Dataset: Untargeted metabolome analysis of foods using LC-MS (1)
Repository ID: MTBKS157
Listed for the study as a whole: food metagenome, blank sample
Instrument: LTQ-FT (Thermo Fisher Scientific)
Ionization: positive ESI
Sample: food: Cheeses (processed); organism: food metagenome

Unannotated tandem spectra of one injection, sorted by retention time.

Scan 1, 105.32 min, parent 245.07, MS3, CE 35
MZ 147.9580 INT 100; MZ 227.1572 INT 92; MZ 217.1251 INT 69; MZ 198.9944 INT 25; MZ 115.9651 INT 23; MZ 183.1395 INT 10

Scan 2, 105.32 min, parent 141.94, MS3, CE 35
MZ 97.9033 INT 100; MZ 113.8868 INT 6

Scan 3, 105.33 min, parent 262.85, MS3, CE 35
MZ 174.8242 INT 100; MZ 172.7972 INT 96; MZ 218.8334 INT 37; MZ 190.7637 INT 31; MZ 234.8001 INT 3; MZ 236.6338 INT 2

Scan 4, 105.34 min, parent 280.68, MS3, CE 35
MZ 262.8990 INT 100

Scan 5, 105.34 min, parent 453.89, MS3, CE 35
MZ 363.8617 INT 100; MZ 408.9257 INT 28; MZ 379.7622 INT 3; MZ 381.5936 INT 2

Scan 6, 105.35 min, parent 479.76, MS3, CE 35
MZ 389.7771 INT 100; MZ 434.7978 INT 60; MZ 435.8495 INT 35; MZ 407.5780 INT 16; MZ 452.3810 INT 5; MZ 451.4373 INT 2

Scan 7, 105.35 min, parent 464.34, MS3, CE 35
MZ 452.4192 INT 100; MZ 245.1335 INT 57; MZ 436.2285 INT 57; MZ 217.2977 INT 54; MZ 411.2843 INT 40; MZ 231.8085 INT 16; MZ 372.8648 INT 15

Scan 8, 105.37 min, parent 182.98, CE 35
MZ 141.8486 INT 100

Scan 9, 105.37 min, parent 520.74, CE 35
MZ 479.7247 INT 100; MZ 464.3501 INT 19; MZ 497.5607 INT 7; MZ 496.8188 INT 5; MZ 499.6065 INT 4; MZ 476.8605 INT 4; MZ 500.3445 INT 4; MZ 506.6559 INT 4; MZ 293.2941 INT 2; MZ 505.0532 INT 2

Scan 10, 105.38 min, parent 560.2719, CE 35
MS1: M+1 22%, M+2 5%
MZ 392.2248 INT 100; MZ 245.0688 INT 72; MZ 316.1787 INT 33; MZ 393.2078 INT 26; MZ 476.9539 INT 11; MZ 542.2720 INT 10; MZ 246.1305 INT 7; MZ 540.5762 INT 6; MZ 543.2012 INT 5; MZ 546.8282 INT 5; MZ 317.2716 INT 5; MZ 413.2559 INT 4; MZ 486.7230 INT 4; MZ 526.5023 INT 4; MZ 525.3658 INT 4; MZ 552.3331 INT 3; MZ 523.9188 INT 3; MZ 480.3622 INT 3; MZ 489.2315 INT 3; MZ 520.7654 INT 3; MZ 519.9583 INT 2; MZ 545.9245 INT 2; MZ 374.1831 INT 2; MZ 217.1139 INT 2

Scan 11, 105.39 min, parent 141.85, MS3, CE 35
MZ 97.8680 INT 100; MZ 113.9099 INT 5

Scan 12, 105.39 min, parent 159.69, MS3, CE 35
MZ 87.1817 INT 100

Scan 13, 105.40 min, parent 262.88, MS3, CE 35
MZ 174.8420 INT 100; MZ 172.7983 INT 98; MZ 218.8085 INT 46; MZ 190.7831 INT 28; MZ 236.7925 INT 4

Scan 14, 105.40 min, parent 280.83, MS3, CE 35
MZ 262.8468 INT 100

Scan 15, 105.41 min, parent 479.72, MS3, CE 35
MZ 389.8697 INT 100; MZ 435.7813 INT 38; MZ 434.8393 INT 36; MZ 407.5217 INT 14; MZ 451.7338 INT 7; MZ 374.3524 INT 6; MZ 433.6053 INT 5

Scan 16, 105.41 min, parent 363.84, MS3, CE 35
MZ 318.8867 INT 100; MZ 319.8412 INT 91; MZ 291.7826 INT 6; MZ 336.6131 INT 4; MZ 273.8813 INT 4

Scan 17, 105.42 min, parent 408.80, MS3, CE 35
MZ 318.8292 INT 100; MZ 364.0174 INT 3

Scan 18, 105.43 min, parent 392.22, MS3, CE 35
MZ 245.1097 INT 100; MZ 217.1349 INT 18; MZ 148.0625 INT 4; MZ 374.0408 INT 3

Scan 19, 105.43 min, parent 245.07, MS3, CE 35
MZ 148.0558 INT 100; MZ 217.0837 INT 86; MZ 227.0704 INT 46; MZ 69.8874 INT 21; MZ 120.0568 INT 17; MZ 115.9179 INT 9

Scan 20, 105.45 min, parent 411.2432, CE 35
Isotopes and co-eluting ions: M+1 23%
MZ 370.1070 INT 100; MZ 320.8693 INT 22; MZ 312.2606 INT 14; MZ 349.7744 INT 12; MZ 352.1458 INT 9; MZ 387.9892 INT 8; MZ 353.1694 INT 7; MZ 310.2858 INT 6; MZ 394.2980 INT 5; MZ 390.0127 INT 4; MZ 367.8321 INT 3; MZ 393.3528 INT 3; MZ 401.7368 INT 3; MZ 366.9908 INT 3; MZ 399.2835 INT 2; MZ 321.9381 INT 2; MZ 355.0048 INT 2

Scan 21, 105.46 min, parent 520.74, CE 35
MZ 479.7626 INT 100; MZ 464.3148 INT 21; MZ 511.2927 INT 7; MZ 476.8727 INT 7; MZ 496.9296 INT 5; MZ 499.7131 INT 5; MZ 506.9821 INT 5; MZ 500.3528 INT 4; MZ 497.5991 INT 4; MZ 498.4611 INT 3; MZ 499.0790 INT 3; MZ 502.1307 INT 3; MZ 491.1471 INT 3; MZ 503.0938 INT 3; MZ 493.9065 INT 2; MZ 504.9122 INT 2; MZ 508.3762 INT 2

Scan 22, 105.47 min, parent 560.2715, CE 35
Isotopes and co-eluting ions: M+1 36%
MZ 392.2375 INT 100; MZ 245.1886 INT 62; MZ 393.1996 INT 35; MZ 316.1295 INT 22; MZ 477.0022 INT 15; MZ 525.7366 INT 13; MZ 542.3876 INT 9; MZ 246.1678 INT 8; MZ 486.8771 INT 8; MZ 413.3541 INT 7; MZ 551.7015 INT 7; MZ 543.3836 INT 7; MZ 545.5435 INT 7; MZ 539.4498 INT 7; MZ 540.9841 INT 6; MZ 490.1506 INT 6; MZ 534.0101 INT 6; MZ 317.2802 INT 5; MZ 540.1836 INT 5; MZ 523.7697 INT 5; MZ 515.8989 INT 4; MZ 477.7986 INT 4; MZ 520.8442 INT 3; MZ 537.5423 INT 3; MZ 489.2100 INT 3; MZ 532.9034 INT 3; MZ 374.2527 INT 3; MZ 470.7665 INT 3; MZ 499.8732 INT 3; MZ 548.8353 INT 3; MZ 480.3452 INT 3; MZ 547.3176 INT 3; MZ 524.6589 INT 2; MZ 541.7596 INT 2; MZ 431.1783 INT 2; MZ 518.7246 INT 2

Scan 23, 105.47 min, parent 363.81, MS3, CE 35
MZ 318.8281 INT 100; MZ 319.8658 INT 92; MZ 273.8915 INT 9; MZ 291.9051 INT 6; MZ 337.0007 INT 3

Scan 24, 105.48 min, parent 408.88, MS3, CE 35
MZ 318.8645 INT 100; MZ 363.7997 INT 3

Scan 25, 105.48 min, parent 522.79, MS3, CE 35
MZ 478.7283 INT 100; MZ 496.3488 INT 18; MZ 416.6319 INT 12; MZ 479.7496 INT 4

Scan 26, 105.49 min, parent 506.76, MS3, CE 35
MZ 462.8443 INT 100; MZ 400.7569 INT 21; MZ 463.9087 INT 13; MZ 418.7531 INT 8; MZ 480.5338 INT 4; MZ 478.6169 INT 4; MZ 460.8817 INT 4; MZ 481.9180 INT 4

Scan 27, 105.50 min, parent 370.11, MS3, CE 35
MZ 312.2396 INT 100; MZ 310.1927 INT 40; MZ 355.0608 INT 18; MZ 311.6364 INT 10; MZ 337.7770 INT 6; MZ 326.4601 INT 4; MZ 239.9619 INT 3; MZ 296.1322 INT 3; MZ 338.7478 INT 2; MZ 342.9559 INT 2; MZ 256.1108 INT 2

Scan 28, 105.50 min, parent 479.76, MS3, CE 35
MZ 389.7324 INT 100; MZ 435.8705 INT 52; MZ 434.8731 INT 42; MZ 407.4543 INT 15; MZ 464.8344 INT 10; MZ 451.9206 INT 6; MZ 408.0578 INT 3; MZ 461.6473 INT 2

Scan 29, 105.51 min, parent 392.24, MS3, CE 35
MZ 245.1143 INT 100; MZ 217.0746 INT 8; MZ 147.8474 INT 5

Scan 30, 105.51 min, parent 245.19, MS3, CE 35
MZ 227.2653 INT 100; MZ 148.0097 INT 96; MZ 101.7937 INT 16; MZ 126.0430 INT 15; MZ 199.1317 INT 12
